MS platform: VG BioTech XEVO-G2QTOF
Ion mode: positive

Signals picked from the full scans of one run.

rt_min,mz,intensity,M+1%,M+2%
8.40,279.232,3.6e2,-,-
8.40,112.519,2.3e2,-,-
8.40,449.234,2.0e2,-,-
8.40,525.232,1.8e2,-,-
8.40,454.259,1.4e2,-,-
8.40,186.959,1.4e2,-,-
8.41,515.323,2.5e2,-,-
8.41,262.229,2.4e2,-,-
8.41,532.332,2.0e2,-,-
8.41,188.957,1.8e2,-,-
8.41,514.314,1.5e2,-,-
8.41,435.267,1.5e2,-,-
8.42,715.324,4.5e2,-,-
8.42,677.375,2.3e2,55,-
8.42,267.171,1.9e2,-,-
8.43,516.331,4.9e2,38,-
8.43,509.233,2.2e2,-,-
8.43,125.094,2.0e2,-,-
8.43,190.958,1.6e2,-,-
8.43,504.288,1.5e2,-,-
8.43,140.996,1.3e2,-,-
8.43,142.124,2.0e2,-,-
8.47,163.039,2.2e2,-,-
8.48,113.017,2.2e2,-,-
8.48,141.981,2.0e2,-,-
8.48,265.158,2.0e2,-,-
8.49,399.229,3.3e2,-,-
8.49,469.250,3.1e2,-,-
8.49,451.240,2.2e2,-,-
8.49,492.212,2.0e2,-,-
8.49,128.106,1.8e2,-,-
8.49,147.076,1.4e2,-,-
8.50,184.988,4.8e2,-,-
8.50,139.986,4.2e2,-,-
8.50,922.546,3.2e2,-,-
8.51,335.263,6.7e2,-,-
8.51,493.226,2.7e2,-,-
8.51,492.232,2.6e2,-,-
8.51,131.533,1.6e2,-,-
8.51,500.316,1.5e2,-,-
8.51,149.928,1.5e2,-,-
8.51,94.043,1.5e2,-,-
8.51,399.243,1.4e2,-,-
8.54,492.274,7.6e2,-,-
8.54,452.237,3.1e2,-,-
8.54,412.207,3.1e2,35,-
8.54,148.061,2.1e2,-,-
8.54,553.328,1.8e2,-,-
8.55,470.292,8.1e2,42,-
8.55,267.180,6.5e2,-,-
8.55,499.323,5.3e2,-,-
8.55,268.176,2.9e2,-,-
8.55,499.304,1.8e2,-,-
8.55,412.212,1.5e2,-,-
8.56,527.397,4.0e2,-,-
8.56,287.622,3.9e2,-,-
8.56,469.257,2.1e2,-,-
8.56,453.241,1.5e2,-,-
8.57,112.520,3.3e2,-,-
8.57,509.383,2.1e2,-,-
8.57,527.382,2.0e2,-,-
8.57,455.275,1.9e2,-,-
8.60,111.521,4.7e2,-,-
8.60,110.020,2.6e2,-,-
8.60,186.983,1.8e2,-,-
8.61,353.268,7.8e2,28,-
8.61,453.266,2.8e2,-,-
8.61,367.146,2.3e2,-,-
8.61,153.129,1.4e2,-,-
8.61,261.224,2.5e2,-,-
8.61,368.154,1.9e2,-,-
8.61,335.256,1.7e2,-,-
8.62,293.218,5.3e2,-,-
8.62,449.315,1.6e2,-,-
8.62,158.001,1.6e2,-,-
8.63,147.933,1.6e2,-,-
8.63,275.203,3.1e2,-,-
8.64,293.211,7.6e2,-,-
8.64,491.237,1.4e2,-,-
8.64,437.262,3.4e2,-,-
8.64,353.259,2.9e2,-,-
8.64,113.019,2.2e2,-,-
8.64,112.517,2.1e2,-,-
8.64,141.984,1.7e2,-,-
8.64,261.222,1.4e2,-,-
8.65,514.318,4.2e2,-,-
8.65,90.507,3.9e2,-,-
8.65,275.208,1.8e2,-,-
8.65,504.294,1.5e2,-,-
8.65,283.170,1.5e2,-,-
8.66,470.260,4.2e2,20,-
8.66,514.299,2.8e2,-,-
8.66,275.197,2.4e2,-,-
8.66,186.980,2.0e2,-,-
8.66,110.020,1.9e2,-,-
8.66,267.168,1.4e2,-,-
8.66,130.007,2.3e2,-,-
8.67,476.275,8.2e2,23,-
8.67,437.269,4.5e2,37,-
8.67,507.210,3.2e2,-,-
